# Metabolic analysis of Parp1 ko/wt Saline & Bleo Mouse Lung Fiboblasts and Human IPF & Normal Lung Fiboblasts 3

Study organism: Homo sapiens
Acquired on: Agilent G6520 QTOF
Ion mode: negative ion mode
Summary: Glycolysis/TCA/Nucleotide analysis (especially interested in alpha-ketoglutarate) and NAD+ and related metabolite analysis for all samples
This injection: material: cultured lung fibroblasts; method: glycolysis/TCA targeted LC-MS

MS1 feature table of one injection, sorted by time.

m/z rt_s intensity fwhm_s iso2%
423.095 364 5.2e2 24 -
209.066 365 1.1e3 38 -
171.103 367 9.9e2 18 -
1062.018 368 7.9e2 7 -
1176.233 368 6.5e2 142 -
286.912 368 6.2e2 55 -
357.930 369 7.1e2 7 -
469.942 369 5.7e2 6 -
158.126 369 5.2e2 16 -
715.979 369 4.9e2 11 -
209.931 370 6.2e2 10 -
121.030 371 1.1e3 14 -
1008.005 371 1.1e3 25 -
189.009 371 5.4e2 10 -
134.048 371 5.2e2 11 -
116.073 371 5.0e2 13 -
305.022 372 8.1e2 8 -
92.928 372 5.9e2 33 -
960.977 372 5.4e2 13 -
325.018 372 5.3e2 29 -
274.054 373 1.0e3 14 -
332.919 373 6.5e2 7 -
187.096 373 5.3e2 27 -
909.052 373 5.0e2 19 -
1036.068 373 4.9e2 21 -
312.908 374 9.8e2 46 -
347.005 374 6.1e2 9 -
174.990 375 9.4e2 46 -
271.082 375 6.6e2 20 -
249.972 375 6.5e2 17 -
250.036 375 5.6e2 11 -
271.156 375 5.3e2 66 -
469.948 377 5.4e2 9 -
503.965 377 5.1e2 25 -
183.005 378 6.2e2 25 -
211.064 378 5.3e2 26 -
387.014 378 5.1e2 18 -
380.993 379 4.8e2 7 -
293.175 380 7.1e2 39 -
796.025 380 6.9e2 18 -
314.904 381 5.9e2 13 -
223.023 382 1.1e3 28 -
693.968 382 9.4e2 19 -
1046.006 382 7.6e2 28 -
257.924 382 6.9e2 44 -
325.011 382 6.1e2 21 -
481.965 382 5.8e2 28 -
271.088 382 5.7e2 16 -
365.029 382 5.2e2 12 -
152.934 382 4.8e2 13 -
999.012 383 7.0e2 17 -
305.023 384 7.8e2 17 -
984.996 384 5.2e2 18 -
828.984 385 7.0e2 47 -
347.009 385 6.3e2 36 -
311.169 385 4.8e2 17 -
340.991 386 6.6e2 12 -
269.248 387 6.6e2 32 -
603.958 388 8.1e2 46 -
357.927 388 6.9e2 18 -
314.910 388 4.9e2 28 -
239.060 389 5.1e2 20 -
253.218 390 1.1e3 17 -
757.977 390 7.1e2 24 -
593.979 390 5.0e2 15 -
897.018 391 7.9e2 149 -
1006.982 391 5.2e2 31 -
387.017 391 4.8e2 24 -
417.072 392 8.6e2 76 -
177.040 392 7.0e2 11 -
235.179 393 7.2e2 8 -
345.088 393 5.4e2 28 -
796.020 394 8.0e2 91 -
709.942 394 7.1e2 86 -
116.973 395 1.1e3 10 -
884.005 395 7.4e2 62 -
357.930 395 7.2e2 20 -
757.980 395 6.4e2 57 -
329.089 395 5.6e2 24 -
1036.071 395 5.6e2 18 -
994.027 396 7.3e2 189 -
274.049 396 7.1e2 9 -
150.933 396 6.9e2 20 -
136.892 396 6.9e2 15 -
151.049 397 5.0e2 22 -
1034.988 398 6.6e2 34 -
982.290 398 6.3e2 7 -
352.857 398 5.3e2 13 -
305.017 399 6.9e2 25 -
158.125 400 6.1e2 50 -
171.102 401 1.0e3 23 -
183.003 401 6.7e2 38 -
177.040 402 6.1e2 12 -
968.995 403 6.8e2 28 -
286.910 403 6.1e2 19 -
239.057 403 5.6e2 16 -
185.150 403 5.1e2 9 -
1034.996 404 6.3e2 9 -
211.063 404 5.1e2 11 -
209.931 404 5.0e2 20 -
136.890 406 7.0e2 9 -
858.979 406 5.8e2 16 -
1005.012 406 5.1e2 17 -
279.231 406 5.0e2 10 -
1031.013 407 8.8e2 58 -
693.966 407 8.5e2 7 -
293.176 407 7.0e2 27 -
481.962 407 6.5e2 56 -
357.934 408 7.0e2 7 -
603.955 408 6.3e2 10 -
235.179 409 8.2e2 13 -
999.015 411 6.9e2 51 -
347.006 411 6.7e2 26 -
134.046 412 6.1e2 11 -
223.020 413 7.3e2 9 -
194.905 414 8.9e2 91 -
262.064 414 6.4e2 22 -
345.007 414 4.8e2 11 -
225.079 415 6.0e2 36 -
269.244 416 6.9e2 15 -
286.912 416 5.7e2 44 -
388.816 416 5.2e2 19 -
897.010 417 6.1e2 7 -
330.917 418 1.2e3 66 -
281.246 418 1.2e3 23 -
435.082 418 1.1e3 162 -
725.533 418 5.6e2 11 -
136.891 419 8.7e2 9 -
130.087 419 7.2e2 61 -
339.026 419 5.6e2 14 -
593.978 419 5.4e2 34 -
969.000 420 7.3e2 23 -
1006.970 420 5.5e2 22 -
1036.062 420 5.2e2 58 -
253.214 421 9.7e2 20 -
332.915 421 6.4e2 28 -
449.101 421 5.3e2 17 -
357.928 422 1.1e3 15 -
129.091 422 9.1e2 34 -
693.964 423 8.2e2 14 -
603.952 423 6.2e2 14 -
999.006 423 6.0e2 13 -
235.178 425 9.4e2 16 -
298.998 425 8.5e2 19 -
176.990 426 9.5e2 13 -
171.101 427 1.1e3 58 -
828.988 427 6.8e2 82 -
469.943 427 5.4e2 37 -
423.088 427 5.0e2 9 -
305.018 428 8.9e2 37 -
223.023 428 8.1e2 13 -
1036.072 428 5.2e2 15 -
209.067 429 8.5e2 34 -
174.989 429 7.0e2 11 -
177.040 430 8.2e2 20 -
340.989 430 6.1e2 6 -
325.014 430 5.9e2 26 -
269.248 430 5.8e2 14 -
357.933 431 5.6e2 8 -
136.935 431 5.2e2 15 -
242.177 432 5.4e2 22 -
969.001 433 7.1e2 59 -
325.019 434 6.2e2 16 -
924.038 434 5.2e2 4 -
263.050 435 9.7e2 10 -
357.928 435 7.3e2 13 -
1006.968 435 5.6e2 8 -
248.041 436 1.0e3 11 -
286.909 436 7.6e2 11 -
181.001 436 5.9e2 13 -
199.167 436 5.7e2 13 -
250.037 436 5.4e2 9 -
116.073 436 5.1e2 19 -
449.098 437 5.2e2 19 -
274.051 438 9.7e2 33 -
999.021 438 7.5e2 7 -
347.008 438 7.0e2 65 -
316.058 438 7.0e2 16 -
265.147 438 6.2e2 33 -
271.153 438 5.0e2 8 -
263.053 439 1.0e3 43 -
227.125 439 6.2e2 17 -
183.005 440 7.0e2 43 -
269.244 440 5.8e2 10 -
999.014 441 7.1e2 25 -
130.992 441 6.1e2 23 -
211.061 441 5.5e2 21 -
293.176 442 6.1e2 15 -
142.020 442 5.4e2 36 -
235.180 442 7.4e2 26 -
332.911 442 6.1e2 17 -
388.819 442 5.5e2 33 -
325.013 442 5.2e2 11 -
262.066 443 7.8e2 7 -
884.008 443 7.0e2 41 -
271.086 444 7.0e2 52 -
94.925 444 5.5e2 17 -
380.987 444 5.1e2 5 -
150.934 445 6.1e2 32 -
303.235 445 5.9e2 11 -
